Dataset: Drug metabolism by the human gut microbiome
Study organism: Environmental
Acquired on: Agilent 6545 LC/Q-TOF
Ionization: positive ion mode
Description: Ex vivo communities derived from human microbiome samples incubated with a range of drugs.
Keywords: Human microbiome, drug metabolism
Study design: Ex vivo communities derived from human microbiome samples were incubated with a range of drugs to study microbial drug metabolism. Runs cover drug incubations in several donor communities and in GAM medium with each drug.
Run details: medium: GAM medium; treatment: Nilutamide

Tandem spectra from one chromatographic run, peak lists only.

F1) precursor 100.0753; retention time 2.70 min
100.0767 100

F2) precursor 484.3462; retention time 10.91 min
107.0815 18
115.0735 100
120.0784 30
133.0820 35
194.0986 16
195.1176 27
207.0800 21
211.1833 18
223.1830 26
233.0596 18
252.0693 19
254.8937 27
276.1079 23
312.1048 23

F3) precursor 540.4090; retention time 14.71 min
101.0984 63
115.0776 61
116.0747 24
130.0603 27
157.1187 100
179.1062 44
181.1358 39
210.0600 19
211.1051 27
245.0166 37
277.1375 19
365.2258 50
382.3134 20
447.1460 22

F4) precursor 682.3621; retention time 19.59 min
337.0204 12
393.0819 14
469.1159 4
525.1786 47
581.2413 100
582.2438 4
637.3002 16

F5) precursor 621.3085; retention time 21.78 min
109.0996 29
123.0912 34
147.1149 31
159.0606 20
187.0656 20
215.1469 27
223.0495 100
226.0879 21
271.2052 25
279.1151 67
280.1113 23
397.0539 33
433.1523 47
453.1201 52

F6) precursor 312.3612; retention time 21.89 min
105.8609 25
110.0573 42
132.0438 91
136.0753 93
137.0464 33
148.0670 9
175.0932 61
207.0811 5
270.1440 100
283.0990 7

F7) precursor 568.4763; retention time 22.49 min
110.0947 26
117.0937 43
138.0881 68
183.0980 100
188.0421 34
193.1507 32
198.0382 25
200.0660 45
223.0698 55
256.0318 42
312.2135 31
366.3752 23
461.3157 51
499.2756 45

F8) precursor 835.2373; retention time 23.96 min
147.0644 100
207.0334 30
221.0844 87
222.0837 41
223.0815 35
281.0474 85
282.0506 60
283.0474 71
342.0209 47
343.0144 27
355.0687 70
356.0690 63
357.0650 89
358.0687 34

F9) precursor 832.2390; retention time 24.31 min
147.0641 45
207.0303 16
221.0831 61
266.9979 19
281.0490 68
282.0522 4
295.1011 4
326.9633 9
341.0155 33
355.0679 100
356.0686 4
400.9817 11
415.0331 20
429.0862 7

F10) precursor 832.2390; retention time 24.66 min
147.0636 35
207.0310 21
221.0834 53
266.9973 14
281.0505 72
295.1009 6
326.9630 12
341.0171 31
355.0680 100
356.0656 7
400.9807 12
415.0354 21
429.0892 5
489.0552 4
